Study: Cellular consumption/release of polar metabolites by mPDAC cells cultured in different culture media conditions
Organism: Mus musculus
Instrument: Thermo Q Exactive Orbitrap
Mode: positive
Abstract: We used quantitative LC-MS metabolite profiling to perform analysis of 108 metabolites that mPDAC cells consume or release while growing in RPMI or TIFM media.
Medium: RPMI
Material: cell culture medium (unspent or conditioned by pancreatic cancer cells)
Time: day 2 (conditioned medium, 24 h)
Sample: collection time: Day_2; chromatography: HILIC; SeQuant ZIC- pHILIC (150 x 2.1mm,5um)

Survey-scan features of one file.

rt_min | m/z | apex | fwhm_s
2.58 | 89.079 | 4.9e4 | 46
2.58 | 420.320 | 4.9e4 | 24
2.60 | 127.087 | 2.1e5 | 23
2.60 | 158.082 | 1.4e5 | 16
2.60 | 225.124 | 9.3e4 | 18
2.60 | 214.159 | 9.3e4 | 8
2.60 | 139.018 | 6.3e4 | 40
2.60 | 199.108 | 5.2e4 | 27
2.60 | 193.095 | 4.9e4 | 24
2.62 | 114.092 | 4.4e5 | 13
2.62 | 234.078 | 3.7e5 | 43
2.62 | 190.128 | 3.4e5 | 18
2.62 | 125.071 | 3.2e5 | 39
2.62 | 267.146 | 2.5e5 | 14
2.62 | 175.119 | 1.5e5 | 36
2.62 | 400.379 | 1.4e5 | 35
2.62 | 340.349 | 7.7e4 | 39
2.62 | 360.363 | 5.1e4 | 25
2.62 | 134.118 | 5.0e4 | 5
2.64 | 227.176 | 3.1e5 | 18
2.64 | 188.129 | 2.1e5 | 18
2.64 | 335.358 | 1.7e5 | 34
2.64 | 137.091 | 1.3e5 | 24
2.64 | 144.048 | 8.9e4 | 12
2.64 | 147.081 | 6.8e4 | 33
2.64 | 184.097 | 6.7e4 | 22
2.64 | 168.077 | 4.9e4 | 25
2.64 | 383.304 | 4.7e4 | 11
2.64 | 125.091 | 4.7e4 | 21
2.66 | 113.071 | 3.2e5 | 46
2.66 | 332.332 | 2.7e5 | 68
2.66 | 208.064 | 9.7e4 | 13
2.66 | 170.129 | 6.0e4 | 29
2.66 | 164.092 | 6.0e4 | 5
2.66 | 141.066 | 5.4e4 | 10
2.68 | 152.111 | 5.0e5 | 19
2.68 | 134.072 | 7.3e4 | 12
2.68 | 212.087 | 6.4e4 | 35
2.70 | 160.076 | 6.2e4 | 13
2.70 | 140.119 | 6.0e4 | 18
2.70 | 242.285 | 5.7e4 | 19
2.70 | 424.030 | 5.1e4 | 5
2.72 | 191.111 | 2.1e5 | 53
2.72 | 136.043 | 1.4e5 | 50
2.72 | 206.139 | 7.7e4 | 27
2.72 | 252.145 | 6.8e4 | 18
2.72 | 177.070 | 6.0e4 | 40
2.72 | 138.092 | 4.8e4 | 24
2.75 | 172.097 | 1.7e5 | 24
2.75 | 161.097 | 7.6e4 | 52
2.75 | 235.118 | 6.0e4 | 17
2.75 | 103.087 | 5.9e4 | 28
2.77 | 164.067 | 5.2e4 | 48
2.79 | 133.076 | 6.9e4 | 15
2.79 | 162.113 | 5.8e4 | 29
2.79 | 213.160 | 5.3e4 | 53
2.79 | 139.051 | 5.1e4 | 45
2.81 | 314.181 | 5.7e4 | 16
2.83 | 201.087 | 6.0e4 | 36
2.85 | 180.125 | 1.2e5 | 16
2.85 | 159.535 | 5.6e4 | 35
2.85 | 221.101 | 5.1e4 | 16
2.87 | 168.066 | 5.6e4 | 21
2.87 | 671.657 | 5.4e4 | 40
2.89 | 308.131 | 5.1e5 | 16
2.89 | 141.079 | 3.9e5 | 16
2.89 | 311.130 | 3.1e5 | 16
2.89 | 182.082 | 2.6e5 | 17
2.89 | 310.132 | 1.3e5 | 16
2.89 | 413.108 | 8.1e4 | 16
2.89 | 132.066 | 6.2e4 | 46
2.89 | 104.074 | 5.7e4 | 21
2.91 | 150.055 | 3.3e5 | 16
2.91 | 148.118 | 8.7e4 | 44
2.91 | 293.157 | 5.4e4 | 8
2.93 | 146.110 | 7.5e4 | 19
2.93 | 322.911 | 6.9e4 | 47
2.93 | 187.061 | 5.1e4 | 10
2.95 | 208.155 | 2.4e5 | 13
2.95 | 214.253 | 6.7e4 | 39
2.95 | 82.048 | 5.8e4 | 53
2.97 | 143.155 | 1.1e5 | 47
2.97 | 220.150 | 5.4e4 | 11
3.01 | 294.207 | 1.1e5 | 30
3.01 | 136.097 | 5.3e4 | 34
3.05 | 196.070 | 1.1e5 | 21
3.07 | 149.102 | 2.0e5 | 21
3.07 | 175.109 | 1.0e5 | 21
3.09 | 208.134 | 5.3e4 | 50
3.13 | 686.575 | 1.2e5 | 8
3.13 | 472.442 | 7.1e4 | 10
3.13 | 281.139 | 4.8e4 | 5
3.13 | 149.060 | 4.8e4 | 51
3.23 | 520.510 | 1.4e5 | 24
3.33 | 700.628 | 2.2e5 | 30
3.33 | 220.134 | 7.3e4 | 38
3.33 | 521.513 | 5.8e4 | 50
3.37 | 840.696 | 4.9e4 | 50
3.39 | 168.069 | 7.4e4 | 24
3.39 | 259.191 | 7.3e4 | 52
3.39 | 630.619 | 7.1e4 | 24
3.41 | 452.396 | 6.4e4 | 28
3.43 | 405.200 | 4.7e4 | 48
3.47 | 284.332 | 2.8e5 | 58
3.47 | 302.197 | 2.1e5 | 6
3.47 | 262.144 | 1.8e5 | 17
3.47 | 92.062 | 1.6e5 | 6
3.47 | 272.151 | 6.1e4 | 10
3.47 | 512.417 | 5.5e4 | 33
3.49 | 180.125 | 3.5e5 | 7
3.49 | 91.113 | 2.7e5 | 19
3.49 | 304.301 | 2.6e5 | 23
3.49 | 237.124 | 1.2e5 | 7
3.49 | 230.176 | 1.1e5 | 7
3.49 | 267.146 | 9.5e4 | 12
3.51 | 127.087 | 6.1e5 | 7
3.51 | 188.128 | 5.2e5 | 6
3.51 | 180.160 | 3.8e5 | 29
3.51 | 306.182 | 3.6e5 | 7
3.51 | 413.108 | 2.7e5 | 8
3.51 | 205.147 | 2.7e5 | 6
3.51 | 109.124 | 2.6e5 | 17
3.51 | 216.160 | 2.3e5 | 8
3.51 | 374.172 | 2.2e5 | 6
3.51 | 256.131 | 2.2e5 | 5
3.51 | 229.200 | 2.0e5 | 14
3.51 | 100.076 | 1.8e5 | 7
3.51 | 138.095 | 1.8e5 | 10
3.51 | 276.181 | 1.8e5 | 7
3.51 | 247.167 | 1.7e5 | 8
3.51 | 342.203 | 1.7e5 | 7
3.51 | 173.137 | 1.6e5 | 23
3.51 | 231.124 | 1.4e5 | 12
3.51 | 283.123 | 1.3e5 | 8
3.51 | 210.088 | 1.3e5 | 23
3.51 | 302.148 | 1.3e5 | 66
3.51 | 206.139 | 1.2e5 | 8
3.51 | 283.166 | 1.2e5 | 14
3.51 | 424.364 | 1.1e5 | 10
3.51 | 215.140 | 1.1e5 | 5
3.51 | 142.123 | 1.1e5 | 11
3.51 | 360.179 | 7.7e4 | 11
3.51 | 287.234 | 7.6e4 | 7
3.53 | 162.114 | 5.4e5 | 5
3.53 | 280.166 | 5.4e5 | 11
3.53 | 246.134 | 4.8e5 | 7
3.53 | 102.093 | 4.6e5 | 6
3.53 | 159.540 | 4.3e5 | 10
3.53 | 220.149 | 4.1e5 | 6
3.53 | 84.059 | 3.2e5 | 6
3.53 | 276.145 | 3.1e5 | 24
3.53 | 165.106 | 3.0e5 | 6
3.53 | 206.058 | 2.9e5 | 5
3.53 | 135.549 | 2.9e5 | 6
3.53 | 298.097 | 2.4e5 | 5
3.53 | 246.171 | 2.4e5 | 7
3.53 | 194.081 | 2.3e5 | 6
3.53 | 314.181 | 2.2e5 | 7
3.53 | 208.064 | 2.2e5 | 7
3.53 | 523.460 | 2.1e5 | 7
3.53 | 187.060 | 2.0e5 | 6
3.53 | 235.119 | 2.0e5 | 8
3.53 | 662.515 | 2.0e5 | 10
3.53 | 85.066 | 2.0e5 | 6
3.53 | 132.102 | 1.9e5 | 7
3.53 | 440.385 | 1.9e5 | 14
3.53 | 424.004 | 1.9e5 | 7
3.53 | 119.072 | 1.8e5 | 6
3.53 | 304.372 | 1.8e5 | 11
3.53 | 460.391 | 1.8e5 | 7
3.53 | 865.322 | 1.8e5 | 7
3.53 | 89.071 | 1.7e5 | 10
3.53 | 274.202 | 1.6e5 | 7
3.53 | 155.107 | 1.6e5 | 8
3.53 | 159.601 | 1.6e5 | 7
3.53 | 142.520 | 1.5e5 | 7
3.53 | 753.785 | 1.5e5 | 7
3.53 | 368.426 | 1.4e5 | 76
3.53 | 206.176 | 1.4e5 | 5
3.53 | 245.196 | 1.4e5 | 6
3.53 | 154.123 | 1.4e5 | 12
3.53 | 320.207 | 1.4e5 | 6
3.53 | 187.108 | 1.4e5 | 11
3.53 | 140.071 | 1.4e5 | 10
3.53 | 307.128 | 1.3e5 | 6
3.53 | 89.217 | 1.3e5 | 7
3.53 | 350.413 | 1.3e5 | 7
3.53 | 205.904 | 1.3e5 | 7
3.53 | 367.208 | 1.3e5 | 8
3.53 | 198.113 | 1.2e5 | 14
3.53 | 189.149 | 1.2e5 | 8
3.53 | 159.113 | 1.2e5 | 8
3.53 | 384.586 | 1.2e5 | 7
3.53 | 119.328 | 1.2e5 | 7
3.53 | 192.272 | 1.1e5 | 6
3.53 | 411.559 | 1.1e5 | 6
3.53 | 341.048 | 1.1e5 | 10
3.53 | 189.088 | 1.0e5 | 7
3.53 | 165.625 | 1.0e5 | 6
3.53 | 506.438 | 9.8e4 | 10
